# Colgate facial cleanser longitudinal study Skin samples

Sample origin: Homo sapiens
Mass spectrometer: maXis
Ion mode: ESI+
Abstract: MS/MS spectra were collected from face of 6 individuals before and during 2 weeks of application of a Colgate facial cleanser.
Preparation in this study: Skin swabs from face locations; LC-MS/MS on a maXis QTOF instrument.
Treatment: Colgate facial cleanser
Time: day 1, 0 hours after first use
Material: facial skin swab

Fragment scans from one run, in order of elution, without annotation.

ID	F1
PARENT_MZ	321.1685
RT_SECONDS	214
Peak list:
[321.172,999];[125.092,266];[303.282,232];[319.120,222];[319.158,215];[287.155,178];[143.104,175];[191.069,175];[175.151,168];[231.182,168];
[241.137,165];[179.106,161];[181.044,158];[224.103,155];[271.259,155];[319.190,155];[246.120,151];[296.137,151];[185.066,145];[275.139,138];
[319.215,135];[234.107,98];[106.049,81];[285.141,50]

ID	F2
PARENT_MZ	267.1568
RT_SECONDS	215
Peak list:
[267.155,999];[167.108,182];[249.159,167];[191.104,128];[93.068,123];[120.080,123];[182.125,121];[127.109,117];[139.070,110];[137.097,104];
[193.140,102];[183.107,100];[193.167,95];[233.217,78];[214.099,76];[171.113,72];[223.126,69];[265.138,65];[183.063,32]

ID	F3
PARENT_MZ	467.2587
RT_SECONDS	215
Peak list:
[467.259,999];[465.265,460];[465.208,165];[103.072,162];[293.129,146];[309.164,125];[156.075,108];[223.134,108];[211.096,105];[409.237,104];
[339.124,102];[97.065,100];[351.180,100];[87.047,98];[189.144,97];[333.179,93];[449.144,93];[447.241,92];[173.099,91];[249.146,90];
[265.143,90];[137.138,83];[295.187,82];[106.051,80];[201.123,79];[310.175,79];[159.117,77];[225.101,77];[331.147,77];[256.093,76];
[129.061,74];[219.004,74];[263.070,74];[248.168,73];[99.041,70];[249.104,69]

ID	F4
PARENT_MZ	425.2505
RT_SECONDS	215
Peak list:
[425.248,999];[423.232,712];[423.191,359];[405.223,230];[179.076,228];[205.040,216];[120.082,211];[193.118,180];[367.170,177];[111.080,172];
[267.145,168];[313.204,163];[225.122,156];[233.154,149];[280.174,146];[138.063,144];[211.093,141];[163.080,139];[225.088,137];[275.155,132];
[256.240,129];[268.143,129];[286.167,129];[336.164,129];[117.996,127];[199.135,127];[173.091,125];[409.178,122];[178.075,120];[151.072,117];
[245.174,115];[248.134,115];[237.052,113];[267.108,113];[151.145,105];[216.075,105]

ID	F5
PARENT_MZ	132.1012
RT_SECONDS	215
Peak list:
[132.100,999];[86.095,458];[117.015,192];[113.959,120]

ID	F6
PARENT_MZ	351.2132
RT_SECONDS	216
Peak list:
[351.212,999];[349.197,380];[283.168,70];[81.071,63];[333.214,61];[101.061,57];[139.055,54];[349.157,54];[205.995,48];[167.104,48];
[251.126,43];[177.097,41];[171.110,39];[207.141,39];[233.043,38];[193.085,38];[257.154,38];[125.066,36];[134.101,36];[183.098,36];
[333.073,36];[334.203,36];[317.160,35];[129.056,35];[189.129,35];[292.116,35];[184.080,34];[291.120,33];[333.185,33];[127.080,32];
[275.166,32];[251.054,32];[167.065,31];[231.135,30];[238.072,30];[163.070,29]

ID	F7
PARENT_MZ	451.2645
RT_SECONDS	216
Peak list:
[451.262,999];[449.246,255];[449.208,130];[251.133,65];[127.079,49];[433.256,47];[245.131,44];[231.092,44];[177.047,41];[393.194,40];
[267.168,36];[361.229,36];[435.223,35];[280.164,34];[183.093,33];[406.089,33];[448.231,33];[278.144,32];[431.241,32];[248.128,32];
[183.061,31];[235.085,30];[432.279,30];[433.202,30];[421.258,29];[300.087,29];[132.105,28];[403.161,28];[217.137,27];[434.248,27];
[167.068,26];[151.076,26];[241.133,26];[143.105,25];[267.112,25];[336.215,25]

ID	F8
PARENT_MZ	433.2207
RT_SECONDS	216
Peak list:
[307.167,999];[349.178,749];[107.045,606];[433.220,517];[361.178,488];[131.047,422];[217.076,388];[415.244,330];[417.248,324];[185.116,281];
[243.099,279];[397.266,279];[317.184,258];[236.027,244];[334.151,244];[295.185,241];[221.076,210];[205.082,204];[187.109,198];[115.038,195];
[177.056,190];[341.203,190];[189.140,184];[323.194,184];[340.083,184];[247.148,181];[172.140,178];[198.099,175];[95.083,169];[113.058,169];
[283.174,166];[332.086,166];[345.080,164];[185.056,161];[308.159,158];[399.248,152]

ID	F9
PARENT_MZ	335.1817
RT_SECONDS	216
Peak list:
[335.177,999];[177.091,486];[290.169,432];[301.137,342];[255.085,310];[299.224,283];[199.155,274];[137.062,270];[165.090,270];[93.070,266];
[169.084,252];[279.142,239];[247.087,234];[195.008,220];[333.168,207];[317.162,194];[243.137,185];[301.200,185];[201.140,140];[280.147,135];
[251.175,130]

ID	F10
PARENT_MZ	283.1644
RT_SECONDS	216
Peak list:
[107.048,999];[283.165,639];[243.231,277];[247.131,264];[239.104,241];[264.167,212];[267.157,181];[97.096,173];[213.130,173];[109.104,171];
[133.065,171];[281.163,166];[182.065,160];[177.160,158];[87.040,155];[173.119,155];[190.129,155];[254.065,150];[160.080,140];[205.184,140];
[237.218,140];[248.087,140];[261.241,137];[117.068,135];[195.128,135];[197.057,116];[231.123,116];[141.056,111];[211.077,111];[223.134,109];
[189.129,104];[233.227,83]

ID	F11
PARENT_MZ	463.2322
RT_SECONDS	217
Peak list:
[463.231,999];[349.175,785];[283.168,769];[461.246,732];[307.168,711];[407.199,540];[365.174,524];[227.127,508];[99.042,492];[448.190,460];
[143.102,438];[177.119,433];[263.132,427];[161.059,390];[446.236,385];[393.237,379];[299.164,374];[181.080,363];[461.169,363];[211.104,353];
[120.077,347];[125.092,342];[201.158,342];[209.127,337];[444.257,337];[302.227,331];[247.132,321];[221.144,315];[387.087,315];[409.235,315];
[239.097,310];[268.145,310];[355.199,310];[257.097,305];[253.115,299];[133.100,294]

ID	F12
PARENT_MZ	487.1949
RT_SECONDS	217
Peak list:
[485.198,999];[325.142,699];[103.072,542];[351.211,421];[167.105,360];[265.151,271];[326.139,260];[366.109,253];[239.072,243];[300.986,235];
[177.111,232];[346.146,228];[181.099,225];[303.083,221];[309.206,221];[485.307,218];[165.091,214];[125.058,210];[263.128,200];[394.233,200];
[443.150,196];[251.121,193];[303.199,189];[370.086,185];[413.280,185];[349.204,182];[371.178,178];[133.065,175];[471.238,175];[485.159,175];
[199.109,171];[217.106,171];[283.142,171];[294.256,171];[301.124,171];[327.168,171]

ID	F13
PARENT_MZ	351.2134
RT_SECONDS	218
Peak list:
[351.211,999];[349.195,208];[220.141,38];[193.086,38];[107.082,35];[250.137,35];[263.166,32];[277.105,32];[327.170,31];[331.143,31];
[349.164,30];[297.177,30];[211.131,30];[328.140,30];[271.197,29];[97.062,28];[256.139,28];[270.982,28];[205.118,26];[335.214,25];
[183.110,25];[272.167,25];[315.222,24];[291.166,24];[173.134,23];[267.163,23];[197.123,22];[291.097,22];[292.193,22];[235.091,21];
[251.169,21];[191.134,20];[165.092,20];[155.140,19];[262.166,18];[137.059,18]

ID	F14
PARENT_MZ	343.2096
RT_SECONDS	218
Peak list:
[163.072,999];[177.091,628];[291.190,475];[181.045,376];[325.135,304];[221.117,281];[233.151,249];[247.898,240];[309.210,229];[341.201,214];
[158.098,203];[310.117,194];[101.065,191];[149.093,191];[209.123,185];[287.162,182];[205.042,171];[213.139,171];[151.072,168];[326.177,168];
[341.261,162];[326.141,159];[95.083,156];[152.116,156];[166.055,153];[264.086,153];[179.145,151];[275.156,151];[191.141,148];[294.119,145];
[227.072,139];[261.153,133];[283.051,125];[211.118,119];[297.035,119];[93.066,116]

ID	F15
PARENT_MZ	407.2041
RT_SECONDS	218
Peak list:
[407.201,999];[251.123,336];[252.125,178];[405.182,132];[265.141,100];[293.136,94];[363.149,74];[389.186,71];[370.202,69];[294.134,68];
[159.077,66];[387.231,66];[173.095,65];[334.253,65];[281.162,64];[307.193,64];[345.192,60];[405.222,60];[235.095,58];[265.100,58];
[333.200,57];[165.057,56];[233.108,55];[331.184,50];[97.102,49];[127.110,49];[149.089,49];[271.196,49];[275.121,48];[340.134,47];
[118.045,46];[242.086,46];[263.127,46];[147.043,44];[237.069,40];[263.168,40]

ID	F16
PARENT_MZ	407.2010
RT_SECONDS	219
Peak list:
[407.203,999];[251.128,310];[293.134,130];[405.181,81];[303.181,75];[189.106,73];[210.087,71];[389.193,67];[109.100,65];[91.049,61];
[162.089,57];[363.205,56];[405.231,55];[391.246,54];[230.089,53];[295.146,51];[266.142,51];[301.177,50];[235.149,49];[191.112,48];
[109.064,47];[135.083,47];[236.096,47];[233.081,46];[341.151,46];[137.098,44];[149.062,44];[334.223,43];[207.099,42];[227.116,42];
[179.066,41];[226.120,41];[266.045,41];[326.168,40];[168.154,39];[245.134,39]

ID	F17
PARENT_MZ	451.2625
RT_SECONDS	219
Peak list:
[451.264,999];[449.254,278];[449.217,145];[293.211,108];[433.259,61];[143.106,59];[294.207,58];[277.217,53];[335.210,51];[251.121,50];
[288.131,48];[223.095,46];[243.082,46];[417.211,45];[265.109,44];[136.074,43];[393.187,43];[207.058,43];[137.058,42];[449.174,41];
[305.171,39];[239.154,38];[350.162,38];[249.141,38];[192.115,37];[225.109,37];[258.134,37];[431.202,37];[369.255,35];[113.057,34];
[237.112,33];[431.250,33];[183.135,32];[213.084,32];[326.067,32];[331.216,32]

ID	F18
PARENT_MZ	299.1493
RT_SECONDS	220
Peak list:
[107.048,999];[257.247,909];[191.109,567];[225.092,454];[121.097,398];[280.196,398];[113.083,370];[173.091,370];[200.073,370];[221.230,365];
[181.117,325];[281.180,303];[297.145,303];[276.267,286];[282.209,281];[263.145,269];[190.119,258];[271.110,252];[123.047,236];[185.129,213];
[107.127,135];[198.179,101];[253.308,95];[279.153,95];[297.210,90]

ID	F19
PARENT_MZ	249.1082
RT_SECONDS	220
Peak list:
[249.107,999];[151.076,56];[219.068,51];[154.065,45];[171.098,45];[231.008,45];[160.079,33];[235.034,29];[177.082,24];[163.106,12]

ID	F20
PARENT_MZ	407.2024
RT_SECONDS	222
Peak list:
[407.202,999];[251.121,341];[293.135,179];[252.120,85];[405.188,81];[118.050,73];[223.126,52];[389.196,48];[221.096,47];[405.230,47];
[211.129,46];[168.068,46];[121.076,41];[207.138,41];[388.247,41];[356.138,40];[391.246,40];[275.163,39];[233.127,38];[107.084,36];
[121.063,36];[107.045,35];[201.146,35];[206.132,35];[311.197,35];[185.098,34];[123.041,32];[169.070,32];[389.235,32];[233.156,32];
[230.173,31];[278.107,31];[314.104,31];[201.083,30];[224.109,30];[241.162,30]

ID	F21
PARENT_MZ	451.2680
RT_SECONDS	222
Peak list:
[451.265,999];[449.250,445];[433.262,143];[179.099,106];[339.183,83];[449.216,75];[287.181,64];[428.135,63];[252.105,62];[413.209,62];
[449.184,59];[151.080,58];[89.062,56];[386.112,56];[205.191,54];[293.197,54];[161.020,52];[448.261,52];[94.079,52];[196.070,52];
[340.078,52];[113.053,51];[123.044,51];[187.111,51];[338.106,51];[345.195,51];[279.202,50];[353.202,50];[359.220,49];[431.243,48];
[221.146,47];[421.138,47];[181.049,46];[335.152,46];[280.056,44];[425.102,44]

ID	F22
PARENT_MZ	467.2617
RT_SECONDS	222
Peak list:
[465.250,999];[265.142,281];[447.261,279];[133.084,224];[151.072,193];[293.133,189];[449.260,189];[89.060,179];[409.234,170];[250.157,162];
[236.139,160];[166.098,154];[155.096,152];[191.142,150];[241.149,150];[279.169,148];[425.165,139];[108.053,135];[221.041,135];[431.293,135];
[381.117,133];[450.323,131];[193.050,129];[223.091,117];[87.042,115];[178.074,115];[311.088,115];[203.070,113];[319.159,113];[153.087,107];
[177.113,107];[281.129,105];[429.252,105];[317.075,103];[212.128,101];[281.025,101]

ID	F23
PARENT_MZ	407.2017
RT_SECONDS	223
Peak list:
[407.206,999];[405.182,123];[251.120,113];[405.228,108];[309.168,80];[389.189,75];[167.112,61];[405.277,61];[233.111,58];[125.098,55];
[405.154,55];[390.193,55];[128.043,53];[203.074,53];[243.077,51];[378.230,51];[294.128,48];[341.727,45];[370.229,42];[219.034,39];
[273.202,39];[385.118,38];[353.200,37];[220.072,36];[391.255,36];[299.055,35];[349.173,35];[231.125,35];[295.133,35];[247.087,34];
[310.206,34];[309.221,33];[329.211,33];[227.177,33];[347.155,33];[362.256,33]

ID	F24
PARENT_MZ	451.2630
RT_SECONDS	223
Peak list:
[451.266,999];[449.250,471];[228.111,84];[245.146,84];[251.121,80];[207.097,78];[317.170,65];[396.248,61];[293.209,59];[271.154,56];
[335.152,56];[433.226,55];[189.085,55];[281.183,54];[139.050,51];[435.273,51];[97.066,51];[123.042,51];[353.055,50];[185.997,49];
[151.107,48];[332.193,48];[143.069,48];[246.140,48];[261.106,46];[181.048,45];[211.050,45];[306.169,45];[315.210,45];[347.099,45];
[432.236,45];[147.080,44];[265.118,44];[117.090,43];[192.071,42];[276.192,42]

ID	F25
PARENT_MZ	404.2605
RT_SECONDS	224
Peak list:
[404.261,999];[386.245,368];[118.047,305];[133.053,291];[205.087,244];[223.076,220];[243.133,209];[402.169,204];[155.073,196];[218.137,191];
[161.054,185];[229.152,183];[159.114,178];[370.103,175];[385.182,170];[208.129,167];[202.099,164];[227.090,164];[387.222,164];[235.120,159];
[255.160,159];[142.096,154];[244.197,154];[302.183,154];[233.076,151];[163.036,148];[402.244,148];[311.226,143];[367.194,143];[321.177,138];
[369.223,138];[275.060,135];[385.251,135];[176.113,130];[244.143,130];[277.176,130]

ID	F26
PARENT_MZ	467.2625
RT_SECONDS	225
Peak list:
[465.247,999];[467.258,912];[449.249,230];[365.189,181];[267.115,162];[133.085,138];[267.082,132];[162.088,129];[448.252,129];[223.093,128];
[267.149,128];[161.094,122];[409.216,119];[307.149,109];[352.177,109];[355.170,106];[165.049,105];[209.112,105];[165.077,98];[393.229,98];
[324.195,96];[450.117,95];[112.084,92];[361.274,92];[390.214,88];[180.073,86];[211.063,86];[293.111,85];[177.110,83];[318.145,83];
[143.101,80];[366.096,80];[205.158,79];[264.067,79];[277.144,79];[425.127,79]

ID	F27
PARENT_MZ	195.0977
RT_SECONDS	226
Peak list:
[195.096,999];[154.967,262];[109.957,200];[133.097,183];[162.058,101];[137.051,98]

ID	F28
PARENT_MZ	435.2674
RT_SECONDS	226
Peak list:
[435.270,999];[433.267,402];[433.213,386];[400.251,140];[244.082,133];[417.224,133];[141.089,130];[287.087,130];[167.070,126];[352.198,126];
[421.183,119];[394.233,118];[423.220,116];[380.255,114];[199.097,109];[234.082,107];[263.105,107];[307.190,107];[113.059,106];[182.052,106];
[281.143,106];[399.234,106];[157.089,100];[223.097,99];[335.241,99];[383.232,99];[406.339,97];[317.208,95];[335.175,95];[415.236,93];
[418.652,93];[293.218,90];[336.179,88];[181.054,87];[207.128,87];[197.116,83]

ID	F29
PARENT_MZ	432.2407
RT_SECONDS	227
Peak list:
[432.242,999];[217.144,574];[233.081,511];[177.090,482];[119.090,477];[182.091,425];[202.097,425];[200.079,402];[380.237,396];[171.102,379];
[181.045,373];[219.068,373];[414.292,368];[306.117,362];[345.199,356];[215.098,344];[361.246,344];[125.093,339];[430.241,333];[233.157,304];
[415.202,304];[258.085,299];[240.092,293];[242.028,293];[377.231,293];[412.237,293];[235.098,287];[275.150,287];[292.165,287];[396.233,270];
[395.234,264];[413.251,264];[263.133,258];[189.114,253];[266.092,253];[284.149,253]

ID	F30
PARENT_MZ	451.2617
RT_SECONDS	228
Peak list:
[451.267,999];[449.254,330];[431.233,68];[193.123,57];[250.146,56];[251.125,52];[245.140,47];[335.179,44];[109.027,44];[208.959,40];
[359.166,39];[406.230,38];[433.254,37];[267.148,37];[223.133,36];[153.088,36];[183.105,35];[203.066,35];[189.120,33];[203.129,31];
[181.039,30];[195.098,30];[252.156,30];[266.103,30];[303.084,30];[414.220,30];[415.257,29];[170.094,28];[181.081,28];[137.059,27];
[151.067,27];[176.098,27];[191.105,27];[124.113,26];[318.192,26];[295.138,25]
